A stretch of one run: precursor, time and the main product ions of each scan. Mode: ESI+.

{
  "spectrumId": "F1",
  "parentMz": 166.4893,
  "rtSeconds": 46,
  "ions": [[62.019,245],[62.991,540],[78.014,1000],[79.022,641],[123.991,239],[124.990,225],[143.990,184],[148.956,266],[150.951,203],[150.971,186]]
}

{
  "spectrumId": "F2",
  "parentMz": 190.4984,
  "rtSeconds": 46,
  "ions": [[61.011,185],[62.019,172],[63.998,43],[79.022,1000],[116.005,31],[130.021,42],[179.954,378],[180.956,49]]
}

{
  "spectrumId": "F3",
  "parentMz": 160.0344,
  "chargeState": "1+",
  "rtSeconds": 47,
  "ions": [[63.998,37],[65.994,39],[79.022,757],[80.021,226],[80.025,634],[81.018,1000],[82.021,662]]
}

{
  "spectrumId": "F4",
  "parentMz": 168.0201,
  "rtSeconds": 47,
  "ions": [[61.011,202],[62.991,586],[78.014,1000],[79.022,360],[108.017,206],[123.992,190],[134.956,291],[144.988,255],[150.951,430],[152.967,281]]
}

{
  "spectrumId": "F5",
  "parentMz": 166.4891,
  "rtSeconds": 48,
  "ions": [[61.011,193],[62.019,293],[62.991,504],[78.014,1000],[79.022,669],[123.991,236],[124.989,260],[143.990,178],[148.955,242],[150.951,182]]
}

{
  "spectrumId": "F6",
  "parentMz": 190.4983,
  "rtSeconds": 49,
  "ions": [[61.011,197],[62.019,160],[79.022,1000],[81.066,32],[115.075,37],[140.115,35],[149.943,36],[162.951,46],[179.954,474],[180.957,35]]
}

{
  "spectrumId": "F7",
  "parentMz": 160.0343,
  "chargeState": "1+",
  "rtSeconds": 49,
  "ions": [[63.998,36],[65.994,37],[79.022,757],[80.021,231],[80.025,650],[81.017,1000],[82.021,665]]
}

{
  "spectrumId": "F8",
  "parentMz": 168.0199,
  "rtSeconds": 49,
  "ions": [[61.011,207],[62.990,580],[78.014,1000],[79.021,365],[108.016,194],[123.991,181],[134.956,278],[144.987,291],[150.951,445],[152.966,249]]
}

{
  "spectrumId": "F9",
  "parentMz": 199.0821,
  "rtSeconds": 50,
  "ions": [[57.071,172],[65.006,1000],[79.022,37],[121.068,926]]
}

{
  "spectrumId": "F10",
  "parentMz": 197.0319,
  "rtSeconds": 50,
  "ions": [[57.071,76],[79.022,226],[107.000,153],[116.005,1000],[117.003,52],[125.011,184],[137.002,67],[146.007,236],[147.005,48],[167.030,50]]
}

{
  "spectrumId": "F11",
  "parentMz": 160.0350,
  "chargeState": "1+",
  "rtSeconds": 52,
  "ions": [[63.999,37],[65.994,40],[79.022,745],[80.021,212],[80.025,660],[81.018,1000],[82.021,671]]
}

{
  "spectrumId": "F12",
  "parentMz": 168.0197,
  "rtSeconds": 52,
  "ions": [[61.011,203],[62.990,598],[78.014,1000],[79.021,353],[108.016,205],[123.991,172],[134.956,274],[144.987,271],[150.951,431],[152.966,250]]
}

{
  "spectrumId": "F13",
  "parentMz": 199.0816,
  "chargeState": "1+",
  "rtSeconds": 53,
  "ions": [[57.070,131],[65.006,1000],[121.068,926]]
}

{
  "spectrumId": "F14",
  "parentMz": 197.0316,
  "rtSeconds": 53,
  "ions": [[57.071,115],[79.022,275],[107.000,108],[116.005,1000],[125.011,176],[137.029,75],[138.999,74],[146.007,149],[167.030,137],[180.966,63]]
}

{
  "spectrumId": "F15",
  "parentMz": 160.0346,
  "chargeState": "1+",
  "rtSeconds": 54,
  "ions": [[63.998,35],[65.994,41],[79.022,752],[80.021,200],[80.025,630],[81.017,1000],[82.021,665]]
}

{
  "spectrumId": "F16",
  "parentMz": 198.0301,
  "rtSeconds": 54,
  "ions": [[57.071,856],[79.022,340],[116.005,874],[117.003,640],[121.068,254],[137.029,1000],[138.026,540],[146.034,231],[167.031,308],[168.028,805]]
}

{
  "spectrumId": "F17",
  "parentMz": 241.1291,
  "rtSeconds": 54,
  "ions": [[57.071,139],[65.006,108],[84.960,886],[102.970,136],[120.981,31],[121.068,495],[162.974,231],[180.984,1000],[198.995,190]]
}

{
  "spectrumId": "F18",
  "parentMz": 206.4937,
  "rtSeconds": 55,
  "ions": [[57.071,340],[61.011,177],[62.991,261],[78.014,1000],[79.022,466],[144.988,493],[150.951,254],[168.961,167],[178.946,277],[196.956,380]]
}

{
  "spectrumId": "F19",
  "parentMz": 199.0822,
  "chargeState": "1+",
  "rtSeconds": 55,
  "ions": [[57.071,283],[65.006,171],[79.022,36],[121.068,1000]]
}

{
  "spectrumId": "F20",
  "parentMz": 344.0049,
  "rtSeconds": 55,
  "ions": [[56.063,117],[57.071,282],[61.012,50],[62.019,76],[104.066,118],[151.959,69],[181.933,88],[223.944,119],[265.991,1000],[284.001,110]]
}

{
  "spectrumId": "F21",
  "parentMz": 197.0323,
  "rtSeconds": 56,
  "ions": [[57.071,378],[79.022,223],[116.005,1000],[125.011,225],[137.029,860],[146.007,192],[146.034,199],[158.025,133],[167.030,613],[180.966,167]]
}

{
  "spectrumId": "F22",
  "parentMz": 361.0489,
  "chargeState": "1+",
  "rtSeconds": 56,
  "ions": [[81.103,79],[84.960,516],[162.974,168],[180.984,508],[205.021,151],[223.031,1000],[228.121,68],[241.043,236],[283.034,504],[355.778,71]]
}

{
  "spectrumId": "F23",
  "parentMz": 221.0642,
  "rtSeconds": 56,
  "ions": [[61.011,98],[79.022,326],[101.003,520],[143.050,1000],[159.007,180],[161.002,550],[168.886,62],[205.983,90]]
}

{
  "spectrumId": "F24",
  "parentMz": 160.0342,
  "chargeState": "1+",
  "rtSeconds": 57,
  "ions": [[63.998,34],[65.994,43],[79.022,762],[80.021,217],[80.025,684],[81.017,1000],[82.021,674]]
}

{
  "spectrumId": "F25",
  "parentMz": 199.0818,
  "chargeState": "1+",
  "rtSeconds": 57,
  "ions": [[57.071,256],[65.006,192],[79.022,42],[121.068,1000]]
}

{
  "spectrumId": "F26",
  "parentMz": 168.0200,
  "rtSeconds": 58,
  "ions": [[61.011,193],[62.991,569],[78.014,1000],[79.022,363],[108.016,199],[134.956,269],[138.018,189],[144.988,263],[150.951,445],[152.967,259]]
}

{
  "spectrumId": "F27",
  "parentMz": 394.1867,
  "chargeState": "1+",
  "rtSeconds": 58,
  "ions": [[181.018,59],[224.969,57],[230.011,62],[272.127,67],[279.998,53],[301.130,97],[302.140,130],[303.147,138],[394.185,1000]]
}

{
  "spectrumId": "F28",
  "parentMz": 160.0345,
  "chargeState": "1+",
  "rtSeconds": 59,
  "ions": [[65.994,44],[79.022,761],[80.021,213],[80.025,670],[81.017,1000],[82.021,667]]
}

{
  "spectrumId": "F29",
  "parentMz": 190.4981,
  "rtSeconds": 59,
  "ions": [[61.011,271],[62.019,141],[63.998,44],[66.935,42],[79.022,1000],[116.903,52],[162.952,57],[179.954,321]]
}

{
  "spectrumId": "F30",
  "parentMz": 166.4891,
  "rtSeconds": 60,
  "ions": [[61.011,235],[62.019,324],[62.990,523],[78.014,1000],[79.022,887],[123.991,272],[124.990,382],[145.986,171],[148.955,305],[150.951,237]]
}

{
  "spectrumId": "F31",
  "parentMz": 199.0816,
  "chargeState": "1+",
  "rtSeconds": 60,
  "ions": [[57.071,245],[65.006,243],[79.022,50],[121.068,1000]]
}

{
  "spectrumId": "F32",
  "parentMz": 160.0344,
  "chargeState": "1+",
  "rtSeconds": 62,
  "ions": [[63.998,41],[65.994,35],[79.022,744],[80.021,216],[80.025,675],[81.017,1000],[82.021,668]]
}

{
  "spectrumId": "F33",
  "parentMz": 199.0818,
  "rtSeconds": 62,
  "ions": [[57.071,287],[65.006,228],[79.022,68],[121.068,1000]]
}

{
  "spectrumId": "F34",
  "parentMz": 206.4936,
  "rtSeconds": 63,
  "ions": [[61.011,159],[62.991,288],[78.014,1000],[79.022,676],[128.107,249],[134.956,163],[144.988,732],[150.951,215],[178.946,276],[196.956,545]]
}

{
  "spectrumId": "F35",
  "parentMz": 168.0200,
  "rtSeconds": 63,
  "ions": [[61.011,203],[62.990,596],[78.014,1000],[79.022,373],[108.016,237],[134.956,258],[138.018,192],[144.988,235],[150.951,435],[152.967,259]]
}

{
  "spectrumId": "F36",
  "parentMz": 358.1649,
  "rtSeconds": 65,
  "ions": [[79.923,49],[86.934,53],[163.025,54],[176.876,55],[257.109,53],[264.057,65],[312.124,259],[343.142,107],[358.165,1000]]
}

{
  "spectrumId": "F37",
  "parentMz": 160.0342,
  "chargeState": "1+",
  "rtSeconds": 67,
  "ions": [[65.994,39],[79.022,741],[80.021,207],[80.025,652],[81.017,1000],[82.021,644],[116.005,34],[118.001,40]]
}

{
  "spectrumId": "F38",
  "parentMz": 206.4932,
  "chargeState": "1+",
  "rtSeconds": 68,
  "ions": [[61.011,161],[62.991,256],[78.014,1000],[79.022,697],[128.107,221],[134.956,146],[144.987,574],[150.951,194],[178.946,412],[196.956,589]]
}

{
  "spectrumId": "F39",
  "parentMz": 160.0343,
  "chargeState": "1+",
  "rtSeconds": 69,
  "ions": [[63.998,37],[65.994,43],[79.022,758],[80.021,219],[80.025,667],[81.017,1000],[82.021,675],[116.005,58],[118.001,42]]
}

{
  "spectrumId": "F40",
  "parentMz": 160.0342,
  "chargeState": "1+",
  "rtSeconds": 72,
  "ions": [[63.998,38],[65.994,39],[79.022,772],[80.021,213],[80.025,645],[81.017,1000],[82.021,653],[116.005,94],[118.001,44]]
}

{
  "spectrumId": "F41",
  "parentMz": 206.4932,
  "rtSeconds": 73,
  "ions": [[62.990,275],[78.014,1000],[79.022,799],[128.107,252],[144.988,623],[150.951,162],[152.967,126],[168.961,141],[178.946,389],[196.956,527]]
}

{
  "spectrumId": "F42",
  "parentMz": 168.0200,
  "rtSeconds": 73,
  "ions": [[61.011,191],[62.991,547],[78.014,1000],[79.022,389],[108.016,272],[134.956,255],[138.018,222],[144.988,284],[150.951,406],[152.967,243]]
}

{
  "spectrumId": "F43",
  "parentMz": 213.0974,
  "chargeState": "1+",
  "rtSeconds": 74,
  "ions": [[65.006,381],[71.086,675],[79.022,37],[135.084,1000]]
}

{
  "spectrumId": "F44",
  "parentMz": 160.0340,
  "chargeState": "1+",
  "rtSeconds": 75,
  "ions": [[63.998,31],[65.994,44],[79.021,748],[80.021,204],[80.025,652],[81.017,1000],[82.021,621],[116.005,111],[118.001,69]]
}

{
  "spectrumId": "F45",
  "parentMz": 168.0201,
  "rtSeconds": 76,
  "ions": [[61.011,196],[62.991,575],[78.014,1000],[79.022,380],[108.016,270],[134.956,260],[138.018,243],[144.988,283],[150.951,394],[152.966,252]]
}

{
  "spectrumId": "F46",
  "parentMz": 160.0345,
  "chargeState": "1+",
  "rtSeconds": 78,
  "ions": [[63.998,36],[65.994,40],[79.022,722],[80.021,211],[80.025,590],[81.017,1000],[82.021,624],[116.005,135],[118.001,63]]
}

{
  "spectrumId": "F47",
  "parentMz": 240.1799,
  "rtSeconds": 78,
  "ions": [[59.050,43],[84.960,904],[102.970,118],[103.075,70],[120.980,48],[162.973,271],[180.984,1000],[198.994,209]]
}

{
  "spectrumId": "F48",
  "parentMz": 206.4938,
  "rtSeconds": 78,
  "ions": [[61.011,148],[62.991,325],[78.014,1000],[79.022,781],[128.107,269],[144.988,522],[150.951,115],[168.962,189],[178.946,287],[196.957,563]]
}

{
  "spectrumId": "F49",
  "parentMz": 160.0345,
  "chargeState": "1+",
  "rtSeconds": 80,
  "ions": [[65.994,38],[79.022,715],[80.021,199],[80.025,605],[81.017,1000],[82.021,598],[116.005,208],[117.003,49],[118.001,61]]
}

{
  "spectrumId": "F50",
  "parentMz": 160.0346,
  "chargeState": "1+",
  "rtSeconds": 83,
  "ions": [[65.994,47],[79.022,736],[80.021,201],[80.025,655],[81.017,1000],[82.021,656],[116.005,301],[117.003,50],[118.001,103],[125.010,50]]
}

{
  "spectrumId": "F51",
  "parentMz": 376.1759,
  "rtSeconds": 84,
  "ions": [[58.066,529],[242.117,138],[255.100,72],[297.914,82],[376.176,1000]]
}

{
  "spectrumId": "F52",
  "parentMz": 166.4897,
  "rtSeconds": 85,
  "ions": [[61.011,214],[62.019,434],[62.991,394],[78.014,854],[79.022,1000],[84.960,572],[123.992,362],[124.990,506],[145.986,267],[150.951,268]]
}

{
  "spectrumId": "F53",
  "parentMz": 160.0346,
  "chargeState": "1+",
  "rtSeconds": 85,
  "ions": [[65.994,43],[79.022,803],[80.021,216],[80.025,669],[81.017,1000],[82.021,618],[116.005,320],[117.003,71],[118.001,120],[125.010,68]]
}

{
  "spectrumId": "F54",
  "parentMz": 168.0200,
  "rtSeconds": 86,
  "ions": [[61.011,198],[62.990,573],[78.014,1000],[79.022,396],[108.016,268],[134.956,268],[138.018,234],[144.988,264],[150.951,377],[152.966,256]]
}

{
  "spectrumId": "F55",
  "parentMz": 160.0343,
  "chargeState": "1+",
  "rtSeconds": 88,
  "ions": [[65.994,42],[79.022,729],[80.021,211],[80.025,646],[81.017,1000],[82.021,621],[116.005,413],[117.003,71],[118.002,106],[125.010,83]]
}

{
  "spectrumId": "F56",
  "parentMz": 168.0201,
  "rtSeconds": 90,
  "ions": [[61.011,220],[62.991,568],[78.014,1000],[79.022,408],[108.016,367],[134.956,261],[138.018,291],[144.988,261],[150.951,363],[152.967,233]]
}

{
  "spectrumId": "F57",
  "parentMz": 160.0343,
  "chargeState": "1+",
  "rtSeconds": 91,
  "ions": [[79.022,784],[80.021,252],[80.025,687],[81.017,1000],[82.021,727],[107.000,78],[116.005,557],[117.002,73],[118.001,128],[125.010,120]]
}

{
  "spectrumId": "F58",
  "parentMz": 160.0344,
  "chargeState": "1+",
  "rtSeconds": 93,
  "ions": [[79.022,820],[80.021,222],[80.025,687],[81.017,1000],[82.021,643],[107.000,64],[116.005,708],[117.003,109],[118.001,131],[125.010,156]]
}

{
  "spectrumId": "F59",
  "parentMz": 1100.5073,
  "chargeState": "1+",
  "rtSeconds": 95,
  "ions": [[251.106,39],[283.132,55],[291.099,44],[321.147,35],[323.125,184],[353.134,42],[354.143,74],[382.162,1000],[741.337,105]]
}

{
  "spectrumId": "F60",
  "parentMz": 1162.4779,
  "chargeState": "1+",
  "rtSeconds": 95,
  "ions": [[225.090,65],[251.106,273],[253.122,59],[257.118,60],[283.132,281],[315.158,54],[328.151,70],[444.133,794],[462.143,192],[803.305,1000]]
}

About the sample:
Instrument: LTQ Orbitrap
Preparation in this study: Pure compounds analysed on an LTQ Orbitrap in positive ionisation mode.
Sample: material: pure plant-derived natural compound; method: LTQ Orbitrap, positive mode; run type: standard
Title: MSMS-Chooser-[PF021361-STds]
Repository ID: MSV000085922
